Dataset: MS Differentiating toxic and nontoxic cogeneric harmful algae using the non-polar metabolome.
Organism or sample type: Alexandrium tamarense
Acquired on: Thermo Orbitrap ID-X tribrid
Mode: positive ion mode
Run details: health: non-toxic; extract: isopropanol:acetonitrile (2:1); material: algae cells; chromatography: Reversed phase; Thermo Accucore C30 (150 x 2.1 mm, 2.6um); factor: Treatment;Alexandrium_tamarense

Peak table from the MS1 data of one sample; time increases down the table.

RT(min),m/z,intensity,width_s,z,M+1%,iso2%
1.85,942.636,8.3e5,3,1,52,14
1.86,614.447,2.5e6,3,1,33,5
1.86,898.610,1.1e6,3,1,52,13
1.86,284.331,9.6e5,3,1,19,-
1.86,448.291,4.4e5,3,-,-,-
1.86,395.277,4.0e5,5,-,-,-
1.86,343.332,3.6e5,5,-,-,-
1.87,854.584,1.5e6,3,1,51,14
1.88,526.395,3.0e6,3,1,27,-
1.88,810.557,1.8e6,3,1,53,11
1.88,554.426,3.4e5,3,1,33,-
1.89,766.531,2.1e6,3,1,42,13
1.89,482.369,1.9e6,3,1,26,-
1.89,683.423,6.3e5,3,-,-,-
1.89,711.372,5.3e5,3,1,33,-
1.89,706.416,4.4e5,3,1,33,-
1.89,620.437,4.2e5,3,1,36,-
1.89,510.400,4.1e5,3,-,-,-
1.89,531.350,3.2e5,3,1,34,-
1.89,674.505,3.2e5,3,-,-,-
1.90,722.505,2.5e6,3,1,42,11
1.90,307.227,1.6e6,3,1,23,-
1.90,512.356,1.3e6,3,1,27,-
1.90,352.285,6.8e5,3,1,26,-
1.90,418.353,5.7e5,6,1,33,-
1.90,466.374,5.2e5,3,1,15,-
1.90,630.479,3.9e5,3,1,42,-
1.90,275.201,3.7e5,3,-,-,-
1.90,601.425,3.5e5,3,1,42,-
1.91,712.442,3.2e6,6,1,55,8
1.91,678.479,2.5e6,3,1,39,7
1.91,701.246,9.3e5,3,1,48,-
1.91,626.426,8.1e5,3,1,44,-
1.91,586.453,5.3e5,3,1,32,-
1.91,428.337,4.3e5,4,1,30,-
1.91,663.170,3.7e5,3,1,44,-
1.91,422.348,3.5e5,3,-,-,-
1.91,634.453,2.3e6,3,1,43,6
1.91,582.364,7.9e5,3,1,39,-
1.91,1265.374,6.2e5,2,1,80,37
1.91,542.426,6.1e5,3,1,25,-
1.91,908.500,4.4e5,3,1,59,-
1.91,355.284,3.3e5,6,-,-,-
1.92,590.426,2.4e6,4,1,34,5
1.92,365.247,1.2e6,3,1,23,-
1.92,438.342,1.2e6,5,1,22,8
1.92,498.400,6.5e5,3,1,27,-
1.92,474.358,5.4e5,3,1,44,-
1.92,618.421,4.0e5,3,-,-,-
1.92,834.500,3.3e5,7,-,-,-
1.93,685.251,2.8e6,4,1,43,13
1.93,546.400,1.9e6,4,1,30,-
1.93,625.193,1.9e6,4,1,29,14
1.93,730.441,1.7e6,3,1,40,-
1.93,642.220,1.0e6,4,1,38,17
1.93,666.220,8.5e5,4,1,40,9
1.93,646.416,6.5e5,3,1,24,26
1.93,604.406,4.3e5,3,-,-,-
1.93,804.568,3.7e5,3,1,47,-
1.93,1272.363,3.4e5,2,-,-,-
1.93,643.204,3.3e5,4,1,47,-
1.94,391.263,2.8e6,2,1,25,-
1.94,647.175,1.5e6,4,1,43,15
1.94,1249.379,1.3e6,3,1,96,53
1.94,581.399,1.2e6,5,1,38,11
1.94,726.458,6.7e5,5,1,58,-
1.94,454.374,6.0e5,3,1,23,-
1.94,670.251,5.5e5,4,1,44,-
1.94,390.255,5.5e5,2,-,-,-
1.95,502.374,1.8e6,3,1,27,-
1.95,760.542,8.9e5,3,1,40,-
1.95,341.247,6.0e5,9,-,-,-
1.95,402.358,6.0e5,3,1,32,-
1.95,360.363,5.2e5,4,1,33,-
1.96,716.516,2.0e6,3,1,38,11
1.96,556.384,1.2e6,3,1,35,-
1.96,458.348,1.1e6,3,1,19,-
1.96,394.316,8.9e5,3,1,27,-
1.96,410.348,6.3e5,3,1,31,-
1.96,660.432,5.6e5,3,1,29,-
1.96,486.379,3.9e5,3,-,-,-
1.97,456.368,2.7e6,3,1,28,-
1.97,470.384,2.0e6,3,1,24,-
1.97,337.237,1.7e6,3,1,23,-
1.97,369.264,1.5e6,3,1,22,-
1.97,365.269,9.8e5,3,1,27,-
1.97,373.253,9.0e5,3,1,22,-
1.97,391.246,6.3e5,3,-,-,-
1.97,656.416,5.5e5,3,1,46,-
1.97,645.342,4.3e5,3,1,62,-
1.97,442.353,4.1e5,3,-,-,-
1.97,433.274,3.4e5,4,1,32,-
1.98,386.290,1.1e6,3,1,18,-
1.98,357.242,1.0e6,3,1,22,-
1.98,325.358,7.8e5,3,-,-,-
1.98,402.300,7.5e5,3,-,-,-
1.98,305.211,6.4e5,3,-,-,-
1.98,377.211,3.8e5,2,-,-,-
1.98,370.295,3.7e5,3,-,-,-
1.98,837.440,3.3e5,3,-,-,-
1.99,590.390,2.3e6,3,1,35,-
1.99,952.678,4.6e5,3,1,47,-
1.99,832.484,4.3e5,13,1,61,-
1.99,872.552,4.0e5,3,1,59,-
2.00,562.395,6.2e5,3,-,-,-
2.00,686.447,5.4e5,6,1,48,-
2.00,966.582,4.4e5,3,1,43,-
2.01,652.442,9.9e5,4,-,-,-
2.01,908.652,5.1e5,4,-,-,-
2.01,493.476,4.2e5,3,-,-,-
2.01,487.301,3.7e5,3,-,-,-
2.02,1001.723,1.3e6,2,1,75,-
2.02,580.343,3.4e5,4,-,-,-
2.03,820.600,1.4e6,3,1,43,-
2.03,739.441,7.2e5,3,-,-,-
2.03,864.626,7.0e5,4,1,58,-
2.03,517.310,5.2e5,4,1,45,-
2.03,507.326,4.0e5,4,-,-,-
2.03,545.366,3.5e5,3,-,-,-
2.03,535.321,3.1e6,3,1,34,8
2.03,776.573,2.6e6,3,1,33,-
2.03,630.379,1.4e6,4,1,43,-
2.03,480.157,1.4e6,3,-,-,-
2.03,728.425,1.3e6,3,1,35,-
2.03,570.358,1.3e6,3,1,28,-
2.03,712.463,1.2e6,3,1,31,-
2.03,642.421,5.9e5,6,-,-,-
2.03,571.342,5.6e5,4,1,48,-
2.03,377.236,5.6e5,3,-,-,-
2.03,595.342,5.3e5,3,-,-,-
2.03,223.064,5.2e5,3,-,-,-
2.03,1078.559,4.8e5,3,-,-,-
2.03,653.445,4.7e5,4,-,-,-
2.03,181.122,4.7e5,3,-,-,-
2.03,977.583,4.3e5,3,2,136,-
2.03,630.355,4.1e5,3,-,-,-
2.03,1283.701,4.0e5,4,-,-,-
2.04,463.131,3.1e6,3,1,31,28
2.04,604.406,1.3e6,3,1,36,-
2.04,445.120,9.6e5,3,1,33,-
2.04,371.101,8.5e5,3,-,-,-
2.04,508.188,6.0e5,3,-,-,-
2.04,297.082,5.0e5,3,-,-,-
2.04,852.477,4.8e5,3,-,-,-
2.04,662.448,4.8e5,3,-,-,-
2.04,645.256,4.6e5,3,-,-,-
2.04,632.437,3.8e5,4,-,-,-
2.04,510.342,3.5e5,2,-,-,-
2.04,1080.798,3.4e5,4,-,-,-
2.04,549.416,3.2e5,3,-,-,-
2.05,732.547,3.1e6,3,1,35,-
2.05,752.473,1.5e6,3,1,36,-
2.05,656.437,1.3e6,3,1,48,-
2.05,602.427,1.3e6,6,1,38,-
2.05,501.340,1.1e6,3,1,26,-
2.05,760.500,6.6e5,3,1,30,-
2.05,630.421,6.1e5,8,1,36,-
2.05,1306.776,4.6e5,4,1,92,62
2.05,966.045,4.6e5,3,2,144,-
2.05,662.405,4.4e5,3,-,-,-
2.05,524.416,3.8e5,5,-,-,-
2.05,658.453,3.8e5,5,-,-,-
2.05,417.279,3.3e5,6,-,-,-
2.06,615.404,8.1e5,3,-,-,-
2.06,666.458,6.4e5,3,1,42,-
2.06,319.334,3.8e5,11,-,-,-
2.06,524.343,3.2e5,4,-,-,-
2.07,588.411,2.7e6,4,1,41,-
2.07,718.468,1.6e6,4,1,33,12
2.07,480.390,9.2e5,3,1,33,-
2.07,766.489,6.3e5,4,1,54,-
2.07,309.242,6.1e5,4,-,-,-
2.07,514.363,5.9e5,3,2,63,-
2.07,522.436,4.2e5,3,-,-,-
2.07,1313.064,3.8e5,4,-,-,-
2.07,617.384,3.8e5,3,1,59,-
2.07,606.421,3.6e5,3,-,-,-
2.07,726.479,3.5e5,8,-,-,-
2.07,668.437,3.2e5,9,-,-,-
2.08,391.263,2.4e6,3,1,35,6
2.08,516.389,1.3e6,4,-,-,-
2.08,457.314,9.4e5,3,1,25,-
2.08,607.183,8.6e5,3,-,-,-
2.08,751.403,5.6e5,3,1,46,-
2.08,670.453,5.2e5,7,1,43,-
2.08,746.448,4.3e5,3,1,59,-
2.08,694.453,3.2e5,5,-,-,-
2.08,578.437,3.2e5,3,2,56,-
2.09,520.355,7.1e5,3,1,21,-
2.09,373.253,6.9e5,3,1,16,-
2.09,960.553,6.3e5,6,1,66,-
2.09,562.402,4.0e5,4,-,-,-
2.10,413.287,1.0e6,3,-,-,-
2.10,671.272,7.7e5,3,1,38,-
2.10,436.363,7.5e5,3,-,-,-
2.10,758.505,5.4e5,3,1,39,-
2.10,623.177,4.8e5,3,1,30,-
2.10,589.319,4.7e5,2,-,-,-
2.10,540.447,4.6e5,3,-,-,-
2.10,561.397,3.7e5,3,-,-,-
